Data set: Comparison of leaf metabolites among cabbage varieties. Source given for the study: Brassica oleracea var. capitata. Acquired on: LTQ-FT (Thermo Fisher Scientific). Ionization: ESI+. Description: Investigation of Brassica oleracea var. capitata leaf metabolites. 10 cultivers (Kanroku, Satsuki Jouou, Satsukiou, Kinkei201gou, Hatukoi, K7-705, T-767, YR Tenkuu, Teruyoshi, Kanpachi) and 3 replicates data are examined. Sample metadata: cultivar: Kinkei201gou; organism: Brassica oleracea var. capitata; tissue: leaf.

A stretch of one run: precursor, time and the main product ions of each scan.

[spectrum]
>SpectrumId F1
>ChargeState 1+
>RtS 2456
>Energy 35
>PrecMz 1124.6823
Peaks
1106.657 : 24,
1105.636 : 14,
1066.640 : 100,
1065.631 : 62,
995.628 : 7,
994.579 : 5

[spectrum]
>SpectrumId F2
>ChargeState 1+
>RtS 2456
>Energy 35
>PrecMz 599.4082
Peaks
581.384 : 58,
563.453 : 11,
543.444 : 15,
525.504 : 10,
507.257 : 51,
453.320 : 6,
427.387 : 30,
419.299 : 23,
391.209 : 47,
373.360 : 11,
365.388 : 8,
317.344 : 10,
299.207 : 20,
287.295 : 7,
261.096 : 9,
247.309 : 16,
235.140 : 7,
221.255 : 100,
211.238 : 6,
209.146 : 7,
207.221 : 8,
203.135 : 15

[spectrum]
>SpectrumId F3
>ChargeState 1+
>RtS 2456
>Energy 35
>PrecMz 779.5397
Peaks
770.190 : 24,
761.423 : 6,
734.472 : 13,
668.316 : 4,
667.686 : 41,
666.512 : 5,
663.436 : 28,
638.097 : 10,
617.291 : 11,
555.703 : 17,
519.358 : 65,
518.448 : 100,
501.365 : 62,
500.447 : 93,
499.404 : 8,
475.312 : 16,
469.988 : 35,
443.382 : 15,
421.373 : 7,
351.020 : 17,
348.994 : 23

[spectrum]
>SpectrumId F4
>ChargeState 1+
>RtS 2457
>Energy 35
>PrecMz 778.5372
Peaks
760.180 : 12,
740.988 : 10,
732.254 : 25,
691.995 : 8,
665.492 : 16,
648.309 : 9,
613.788 : 5,
595.580 : 5,
580.847 : 9,
550.993 : 6,
541.464 : 6,
518.321 : 100,
502.314 : 13,
500.395 : 65,
445.714 : 10,
441.424 : 13,
313.385 : 5

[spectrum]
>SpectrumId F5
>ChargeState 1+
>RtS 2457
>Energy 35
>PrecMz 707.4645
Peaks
613.656 : 5,
595.421 : 100,
521.428 : 5

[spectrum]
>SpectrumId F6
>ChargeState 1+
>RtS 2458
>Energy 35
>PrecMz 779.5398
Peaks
761.340 : 24,
735.442 : 11,
681.392 : 5,
667.475 : 53,
666.242 : 7,
613.937 : 7,
597.612 : 9,
596.705 : 8,
559.387 : 15,
537.172 : 22,
533.381 : 14,
519.130 : 21,
518.341 : 62,
501.372 : 33,
500.361 : 100,
331.125 : 8,
298.172 : 4,
295.158 : 6

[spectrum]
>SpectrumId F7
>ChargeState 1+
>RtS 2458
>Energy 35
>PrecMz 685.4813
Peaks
673.196 : 38,
667.401 : 14,
666.443 : 14,
657.107 : 10,
611.725 : 12,
597.324 : 9,
587.543 : 100,
573.277 : 63,
527.119 : 7,
516.091 : 18,
485.256 : 8,
476.094 : 9,
473.254 : 15,
465.416 : 15,
432.022 : 9,
430.366 : 16,
395.169 : 18,
391.227 : 9,
284.945 : 10,
275.071 : 8,
261.225 : 18,
244.818 : 10

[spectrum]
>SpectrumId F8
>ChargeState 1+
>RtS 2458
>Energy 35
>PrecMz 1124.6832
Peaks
1106.640 : 22,
1105.626 : 23,
1066.628 : 87,
1065.639 : 100,
995.677 : 6,
994.512 : 7

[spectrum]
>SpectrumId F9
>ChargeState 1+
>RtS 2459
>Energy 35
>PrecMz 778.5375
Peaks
761.431 : 8,
760.209 : 9,
680.343 : 5,
666.660 : 12,
665.982 : 18,
653.515 : 5,
629.536 : 16,
613.882 : 9,
595.283 : 6,
579.352 : 8,
554.437 : 16,
518.292 : 40,
500.281 : 100,
445.444 : 11,
373.303 : 7

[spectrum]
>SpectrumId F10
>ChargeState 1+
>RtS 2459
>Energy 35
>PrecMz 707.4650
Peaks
613.612 : 5,
595.475 : 100

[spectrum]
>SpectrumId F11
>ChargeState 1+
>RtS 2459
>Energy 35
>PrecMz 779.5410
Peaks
761.427 : 12,
760.613 : 21,
697.410 : 22,
688.983 : 12,
667.530 : 29,
648.879 : 22,
645.205 : 32,
623.414 : 14,
614.713 : 12,
602.468 : 12,
596.435 : 17,
595.642 : 9,
558.952 : 32,
519.305 : 48,
518.341 : 76,
501.676 : 58,
500.322 : 100,
442.680 : 17,
371.923 : 8,
355.253 : 11,
350.083 : 15,
345.012 : 8

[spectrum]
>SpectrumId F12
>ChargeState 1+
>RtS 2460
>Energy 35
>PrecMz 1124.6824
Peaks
1106.623 : 25,
1105.615 : 15,
1066.638 : 100,
1065.618 : 67,
995.669 : 6,
994.627 : 6

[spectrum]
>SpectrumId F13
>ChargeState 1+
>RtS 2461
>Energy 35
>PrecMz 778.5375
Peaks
760.582 : 22,
719.307 : 7,
697.006 : 11,
666.331 : 6,
624.396 : 8,
615.831 : 11,
609.567 : 11,
518.291 : 49,
500.460 : 100,
497.455 : 4

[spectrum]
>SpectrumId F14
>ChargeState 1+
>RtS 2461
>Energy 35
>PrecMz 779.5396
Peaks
763.415 : 4,
761.613 : 19,
760.944 : 11,
744.529 : 16,
743.222 : 16,
719.158 : 22,
667.473 : 29,
649.285 : 4,
614.269 : 6,
532.880 : 9,
519.143 : 20,
518.155 : 71,
501.481 : 47,
500.403 : 100,
451.405 : 13,
444.417 : 6,
347.427 : 12

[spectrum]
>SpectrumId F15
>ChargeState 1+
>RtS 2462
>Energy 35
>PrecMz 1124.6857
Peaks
1106.680 : 26,
1105.696 : 24,
1066.653 : 100,
1065.651 : 98,
995.634 : 7,
994.618 : 8

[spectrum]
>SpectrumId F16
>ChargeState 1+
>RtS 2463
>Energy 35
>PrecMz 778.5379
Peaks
760.822 : 4,
676.315 : 26,
666.305 : 31,
665.156 : 19,
631.831 : 8,
603.671 : 8,
558.175 : 9,
518.370 : 98,
504.810 : 22,
502.860 : 5,
500.497 : 100,
317.256 : 5,
267.705 : 5

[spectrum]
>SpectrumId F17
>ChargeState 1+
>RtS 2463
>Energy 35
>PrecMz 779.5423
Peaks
761.527 : 11,
760.302 : 14,
730.761 : 9,
727.723 : 6,
684.713 : 5,
667.457 : 11,
666.753 : 19,
647.338 : 5,
612.210 : 5,
595.651 : 11,
595.038 : 8,
588.546 : 5,
552.468 : 5,
550.250 : 8,
542.478 : 5,
519.114 : 11,
518.325 : 85,
503.221 : 5,
501.303 : 30,
500.273 : 100,
444.184 : 9,
269.059 : 7

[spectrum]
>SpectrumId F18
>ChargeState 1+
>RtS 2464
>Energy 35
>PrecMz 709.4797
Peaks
597.581 : 100,
596.670 : 20,
595.534 : 5

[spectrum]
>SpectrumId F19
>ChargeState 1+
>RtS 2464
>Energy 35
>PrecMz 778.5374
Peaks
760.366 : 26,
731.859 : 7,
722.426 : 8,
700.574 : 8,
680.168 : 15,
666.496 : 34,
662.698 : 7,
647.315 : 6,
595.593 : 4,
518.490 : 100,
500.328 : 86,
444.289 : 8,
254.172 : 7

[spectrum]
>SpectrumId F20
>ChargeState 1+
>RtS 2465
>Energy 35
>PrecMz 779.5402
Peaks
761.103 : 21,
701.169 : 6,
681.498 : 8,
667.479 : 21,
666.724 : 13,
596.679 : 5,
559.025 : 43,
551.984 : 19,
550.274 : 6,
548.178 : 17,
519.331 : 17,
518.267 : 82,
501.433 : 21,
500.400 : 100,
334.319 : 12,
289.802 : 8

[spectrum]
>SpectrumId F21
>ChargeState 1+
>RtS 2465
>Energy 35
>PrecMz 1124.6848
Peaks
1106.595 : 22,
1105.640 : 23,
1066.653 : 94,
1065.697 : 100,
1038.637 : 4,
995.594 : 7,
994.514 : 7

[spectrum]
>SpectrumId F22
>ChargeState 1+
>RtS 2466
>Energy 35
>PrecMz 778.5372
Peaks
760.290 : 9,
742.810 : 35,
715.166 : 10,
700.289 : 12,
680.959 : 14,
666.527 : 52,
648.625 : 21,
647.476 : 9,
638.733 : 14,
595.527 : 6,
556.426 : 25,
553.521 : 65,
518.112 : 59,
505.092 : 11,
500.468 : 100,
465.495 : 17,
283.065 : 5,
282.198 : 15,
281.134 : 19

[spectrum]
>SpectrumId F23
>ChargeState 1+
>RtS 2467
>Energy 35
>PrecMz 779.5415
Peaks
758.528 : 23,
701.286 : 8,
683.732 : 6,
681.498 : 13,
667.512 : 41,
642.921 : 6,
633.422 : 6,
611.292 : 6,
596.227 : 9,
594.898 : 9,
523.301 : 5,
519.347 : 25,
518.404 : 69,
507.545 : 4,
501.422 : 20,
500.411 : 100,
497.885 : 6

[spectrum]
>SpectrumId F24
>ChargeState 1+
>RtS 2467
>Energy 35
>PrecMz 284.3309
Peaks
268.975 : 13,
267.714 : 19,
267.072 : 100,
266.134 : 26,
248.114 : 55,
247.189 : 53,
245.964 : 49,
240.146 : 88,
224.980 : 28,
115.151 : 7,
95.020 : 9

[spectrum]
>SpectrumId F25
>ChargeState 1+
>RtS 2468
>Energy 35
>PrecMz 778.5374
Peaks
760.176 : 6,
746.341 : 13,
680.612 : 37,
666.644 : 40,
665.561 : 16,
621.472 : 8,
595.520 : 45,
593.425 : 16,
541.348 : 6,
530.083 : 11,
518.073 : 100,
500.289 : 79,
496.264 : 11,
472.278 : 8,
447.367 : 26,
441.381 : 19,
388.469 : 23,
356.832 : 18,
347.385 : 4,
300.893 : 16,
228.842 : 4

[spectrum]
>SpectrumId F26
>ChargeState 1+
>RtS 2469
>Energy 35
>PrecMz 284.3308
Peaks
266.213 : 17,
253.124 : 32,
248.315 : 46,
246.152 : 19,
241.815 : 33,
239.889 : 52,
225.010 : 28,
116.051 : 100

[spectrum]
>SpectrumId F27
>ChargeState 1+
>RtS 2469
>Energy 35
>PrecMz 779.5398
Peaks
760.452 : 6,
757.018 : 11,
681.015 : 5,
667.533 : 21,
666.490 : 5,
658.423 : 6,
648.376 : 8,
595.636 : 6,
559.842 : 7,
519.384 : 16,
518.290 : 64,
501.323 : 21,
500.376 : 100,
442.050 : 4

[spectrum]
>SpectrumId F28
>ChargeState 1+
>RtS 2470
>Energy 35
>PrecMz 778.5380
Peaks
742.941 : 6,
741.766 : 8,
693.768 : 13,
681.501 : 7,
672.498 : 19,
666.303 : 6,
640.045 : 14,
616.465 : 5,
594.869 : 5,
580.214 : 5,
554.495 : 24,
539.726 : 6,
518.319 : 22,
501.055 : 5,
500.427 : 100,
497.044 : 10,
455.361 : 22,
407.369 : 6,
391.358 : 4

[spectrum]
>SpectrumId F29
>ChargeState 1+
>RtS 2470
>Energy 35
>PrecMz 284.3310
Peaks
266.282 : 55,
247.974 : 54,
246.252 : 100,
243.301 : 74,
221.167 : 41,
188.927 : 61,
87.115 : 55

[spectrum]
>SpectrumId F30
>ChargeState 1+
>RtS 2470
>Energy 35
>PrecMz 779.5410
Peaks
761.535 : 30,
728.091 : 18,
721.649 : 18,
676.493 : 10,
667.850 : 23,
666.191 : 12,
633.367 : 8,
596.820 : 8,
595.488 : 6,
548.376 : 75,
519.535 : 8,
518.397 : 100,
501.303 : 72,
500.279 : 37,
499.399 : 23,
471.313 : 6,
439.933 : 10,
437.971 : 8,
432.168 : 11,
429.977 : 8,
349.093 : 12,
339.159 : 5

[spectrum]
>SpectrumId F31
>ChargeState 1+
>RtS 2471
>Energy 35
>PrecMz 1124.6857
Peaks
1106.645 : 24,
1105.657 : 21,
1066.623 : 100,
1065.694 : 99,
1038.640 : 4,
995.778 : 7,
994.566 : 7

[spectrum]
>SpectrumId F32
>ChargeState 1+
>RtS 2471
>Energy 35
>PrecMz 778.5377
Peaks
728.905 : 19,
720.678 : 21,
713.247 : 8,
703.068 : 36,
700.549 : 4,
685.339 : 9,
680.393 : 5,
666.612 : 13,
648.526 : 15,
617.175 : 17,
595.284 : 16,
518.460 : 22,
500.471 : 100,
444.192 : 14,
282.283 : 12,
267.326 : 23

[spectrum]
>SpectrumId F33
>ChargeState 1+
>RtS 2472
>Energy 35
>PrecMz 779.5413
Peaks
769.855 : 18,
761.287 : 18,
755.514 : 20,
733.515 : 5,
690.379 : 10,
667.687 : 58,
666.716 : 5,
663.427 : 4,
660.688 : 11,
632.564 : 13,
616.905 : 5,
607.670 : 10,
605.153 : 12,
595.512 : 7,
567.552 : 11,
533.594 : 5,
519.130 : 48,
518.302 : 42,
501.359 : 40,
500.426 : 100,
485.449 : 12,
389.314 : 8

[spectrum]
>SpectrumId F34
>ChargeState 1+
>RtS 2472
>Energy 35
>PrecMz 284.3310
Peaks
267.967 : 71,
266.316 : 45,
255.973 : 19,
246.148 : 100,
242.043 : 22,
240.039 : 81,
239.083 : 16,
225.123 : 68,
223.009 : 33,
219.094 : 12,
186.996 : 15,
167.037 : 8,
102.106 : 28

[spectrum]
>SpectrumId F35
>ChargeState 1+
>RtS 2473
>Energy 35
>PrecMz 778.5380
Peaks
760.609 : 38,
759.607 : 13,
719.809 : 11,
715.137 : 16,
699.334 : 7,
666.754 : 39,
616.542 : 9,
518.277 : 24,
500.479 : 100,
467.130 : 12,
355.422 : 7,
349.261 : 22,
341.346 : 24,
339.285 : 5,
334.373 : 9,
331.096 : 9,
249.176 : 9,
228.189 : 12

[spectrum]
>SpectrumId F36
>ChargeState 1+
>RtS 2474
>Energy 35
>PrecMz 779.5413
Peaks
701.710 : 8,
681.577 : 9,
667.746 : 13,
638.656 : 5,
595.418 : 6,
519.293 : 10,
518.435 : 32,
501.490 : 11,
500.356 : 100

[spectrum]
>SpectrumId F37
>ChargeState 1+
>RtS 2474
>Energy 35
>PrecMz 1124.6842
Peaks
1106.672 : 27,
1105.675 : 20,
1066.641 : 100,
1065.701 : 94,
995.603 : 7,
994.588 : 8

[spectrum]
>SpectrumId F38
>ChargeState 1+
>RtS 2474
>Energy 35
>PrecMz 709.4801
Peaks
691.451 : 4,
611.321 : 4,
597.479 : 100,
596.471 : 21

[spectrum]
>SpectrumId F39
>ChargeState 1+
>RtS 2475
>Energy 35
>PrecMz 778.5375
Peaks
759.454 : 12,
742.276 : 8,
720.475 : 6,
666.261 : 7,
665.235 : 14,
615.305 : 5,
605.228 : 11,
575.321 : 13,
518.189 : 54,
500.406 : 100,
483.208 : 6,
253.206 : 6

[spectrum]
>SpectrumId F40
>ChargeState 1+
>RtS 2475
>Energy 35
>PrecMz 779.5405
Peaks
761.194 : 5,
760.256 : 4,
667.699 : 18,
666.786 : 20,
655.660 : 5,
637.240 : 4,
595.441 : 9,
558.818 : 11,
523.376 : 5,
519.137 : 9,
518.248 : 73,
501.164 : 17,
500.343 : 100,
497.473 : 6,
466.284 : 6

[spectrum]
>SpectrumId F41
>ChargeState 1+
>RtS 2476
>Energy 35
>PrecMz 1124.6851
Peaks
1106.640 : 25,
1105.700 : 23,
1066.622 : 98,
1065.678 : 100,
995.648 : 7,
994.623 : 8

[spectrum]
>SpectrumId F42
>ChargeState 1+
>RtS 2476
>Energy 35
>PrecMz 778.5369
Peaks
759.225 : 4,
734.251 : 7,
717.403 : 6,
665.274 : 5,
597.988 : 6,
588.083 : 6,
518.295 : 71,
504.580 : 7,
500.188 : 100,
441.684 : 8,
347.421 : 5,
331.196 : 7

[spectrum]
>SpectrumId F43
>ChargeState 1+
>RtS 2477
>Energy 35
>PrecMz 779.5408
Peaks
761.098 : 13,
728.242 : 7,
721.719 : 5,
682.838 : 13,
667.397 : 45,
616.900 : 4,
595.141 : 9,
593.635 : 5,
573.450 : 5,
543.137 : 9,
519.501 : 13,
518.410 : 66,
500.479 : 100,
442.152 : 5,
426.755 : 5,
422.733 : 7,
388.183 : 7,
363.247 : 5,
347.117 : 7

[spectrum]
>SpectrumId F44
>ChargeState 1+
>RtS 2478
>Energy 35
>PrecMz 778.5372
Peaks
760.677 : 15,
750.237 : 10,
745.040 : 17,
727.602 : 24,
666.172 : 7,
616.695 : 19,
594.269 : 7,
549.372 : 13,
545.625 : 9,
518.452 : 51,
500.447 : 100,
444.143 : 4,
283.161 : 18,
269.253 : 6

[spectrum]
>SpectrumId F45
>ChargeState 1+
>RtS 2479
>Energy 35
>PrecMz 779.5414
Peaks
760.990 : 7,
735.384 : 6,
727.458 : 10,
681.139 : 4,
667.293 : 32,
666.366 : 12,
663.597 : 12,
567.607 : 5,
519.410 : 10,
518.312 : 77,
501.202 : 21,
500.336 : 100,
422.138 : 5,
313.168 : 6

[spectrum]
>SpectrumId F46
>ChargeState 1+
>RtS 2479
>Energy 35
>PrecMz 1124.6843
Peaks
1106.616 : 24,
1105.623 : 16,
1066.607 : 100,
1065.618 : 69,
995.579 : 6,
994.558 : 5

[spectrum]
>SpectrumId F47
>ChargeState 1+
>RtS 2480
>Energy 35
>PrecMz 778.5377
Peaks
680.304 : 17,
648.127 : 19,
518.441 : 100,
500.545 : 90,
474.525 : 11,
444.226 : 25,
441.034 : 9,
428.790 : 8,
371.133 : 6,
269.238 : 7

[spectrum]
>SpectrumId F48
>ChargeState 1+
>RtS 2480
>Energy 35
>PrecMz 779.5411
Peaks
761.226 : 16,
729.272 : 10,
700.504 : 12,
667.503 : 26,
666.046 : 16,
616.392 : 10,
596.478 : 7,
541.706 : 10,
519.232 : 30,
518.257 : 100,
501.406 : 17,
500.205 : 98,
455.143 : 11,
441.472 : 6,
438.449 : 11,
401.307 : 16,
379.322 : 9,
353.954 : 5,
329.213 : 14

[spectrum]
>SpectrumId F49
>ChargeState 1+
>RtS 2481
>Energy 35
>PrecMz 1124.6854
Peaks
1106.642 : 28,
1105.650 : 16,
1096.632 : 4,
1066.652 : 100,
1065.677 : 81,
1038.638 : 4,
995.731 : 6,
994.612 : 6

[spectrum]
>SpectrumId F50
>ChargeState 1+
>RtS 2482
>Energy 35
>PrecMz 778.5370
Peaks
728.049 : 5,
666.325 : 8,
665.529 : 18,
664.826 : 5,
648.513 : 4,
616.584 : 11,
575.192 : 10,
518.354 : 15,
500.379 : 100,
483.907 : 4

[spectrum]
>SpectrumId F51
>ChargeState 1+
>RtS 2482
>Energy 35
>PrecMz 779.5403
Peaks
761.436 : 18,
743.715 : 15,
742.895 : 16,
733.659 : 15,
715.262 : 5,
685.559 : 10,
667.639 : 70,
658.459 : 7,
617.381 : 10,
613.725 : 4,
605.409 : 10,
548.712 : 29,
520.906 : 18,
518.295 : 68,
501.377 : 39,
500.379 : 100,
471.100 : 10,
451.358 : 5,
437.049 : 10,
428.988 : 15,
417.229 : 11,
398.995 : 15

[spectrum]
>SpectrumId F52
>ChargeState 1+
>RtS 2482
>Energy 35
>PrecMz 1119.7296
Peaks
1091.498 : 100,
1077.721 : 14,
1065.107 : 13,
1055.751 : 20,
1048.472 : 46,
958.103 : 18,
944.523 : 16,
892.956 : 26,
856.513 : 16,
833.922 : 53,
682.321 : 28,
673.469 : 22,
664.016 : 75,
649.593 : 4,
589.278 : 5,
584.992 : 25,
475.325 : 28,
428.228 : 31

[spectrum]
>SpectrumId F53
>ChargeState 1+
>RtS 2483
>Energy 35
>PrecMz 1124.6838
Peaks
1106.733 : 26,
1105.650 : 10,
1066.658 : 100,
1065.658 : 45,
995.594 : 7,
994.558 : 4

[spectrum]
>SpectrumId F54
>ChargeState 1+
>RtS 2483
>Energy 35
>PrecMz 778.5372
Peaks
760.455 : 15,
689.828 : 4,
667.051 : 14,
657.678 : 29,
599.238 : 13,
595.489 : 6,
558.944 : 61,
518.257 : 100,
500.451 : 77,
469.383 : 19,
463.387 : 30,
451.400 : 30,
444.850 : 13,
347.983 : 6,
332.146 : 46

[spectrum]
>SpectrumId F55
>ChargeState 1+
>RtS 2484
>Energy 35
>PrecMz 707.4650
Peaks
613.583 : 6,
595.443 : 100

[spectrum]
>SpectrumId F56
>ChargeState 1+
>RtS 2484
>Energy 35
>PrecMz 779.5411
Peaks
762.761 : 19,
761.504 : 100,
755.230 : 23,
725.579 : 10,
681.542 : 20,
667.604 : 41,
666.730 : 15,
665.455 : 11,
653.501 : 16,
651.380 : 8,
639.754 : 10,
622.263 : 9,
605.342 : 9,
595.443 : 24,
593.668 : 12,
519.205 : 20,
518.246 : 89,
501.445 : 83,
500.495 : 74,
485.076 : 10,
391.863 : 9,
365.324 : 16

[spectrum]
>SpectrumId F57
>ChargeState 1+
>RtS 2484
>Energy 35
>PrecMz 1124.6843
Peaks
1106.612 : 24,
1105.653 : 13,
1096.657 : 4,
1066.626 : 100,
1065.635 : 58,
1038.573 : 5,
995.616 : 8

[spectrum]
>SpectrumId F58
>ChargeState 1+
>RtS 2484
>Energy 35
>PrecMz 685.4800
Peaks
667.320 : 31,
656.217 : 19,
653.345 : 10,
612.448 : 17,
600.560 : 20,
587.350 : 24,
573.441 : 100,
553.853 : 10,
501.703 : 20,
488.259 : 31,
447.372 : 6,
431.285 : 31,
407.455 : 5,
349.316 : 12,
329.360 : 19,
322.922 : 12,
317.278 : 21,
251.219 : 10,
236.881 : 11

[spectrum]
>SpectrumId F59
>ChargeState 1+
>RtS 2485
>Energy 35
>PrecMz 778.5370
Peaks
761.162 : 18,
760.508 : 37,
717.279 : 19,
702.564 : 10,
679.613 : 14,
666.551 : 10,
588.566 : 20,
518.188 : 100,
500.323 : 47,
371.192 : 9,
355.073 : 12,
253.256 : 10

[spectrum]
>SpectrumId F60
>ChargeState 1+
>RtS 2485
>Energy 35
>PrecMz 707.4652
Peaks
613.470 : 5,
595.437 : 100

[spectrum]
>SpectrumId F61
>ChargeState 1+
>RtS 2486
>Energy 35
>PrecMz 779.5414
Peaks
761.110 : 5,
721.266 : 5,
667.512 : 17,
623.436 : 7,
597.311 : 6,
596.588 : 8,
585.249 : 4,
519.314 : 12,
518.409 : 48,
500.382 : 100,
496.153 : 13

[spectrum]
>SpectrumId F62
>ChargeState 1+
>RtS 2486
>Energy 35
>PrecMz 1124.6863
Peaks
1106.579 : 27,
1105.620 : 20,
1066.647 : 100,
1065.692 : 84,
995.574 : 7,
994.544 : 6

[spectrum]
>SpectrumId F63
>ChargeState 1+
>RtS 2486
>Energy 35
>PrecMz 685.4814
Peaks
658.887 : 21,
653.231 : 7,
642.221 : 15,
606.706 : 12,
605.786 : 41,
587.489 : 100,
585.141 : 49,
573.392 : 78,
554.396 : 8,
532.460 : 17,
529.196 : 39,
473.973 : 5,
411.379 : 14,
409.401 : 8,
404.946 : 14,
373.149 : 9,
371.276 : 17,
357.327 : 8,
317.349 : 34,
303.233 : 21
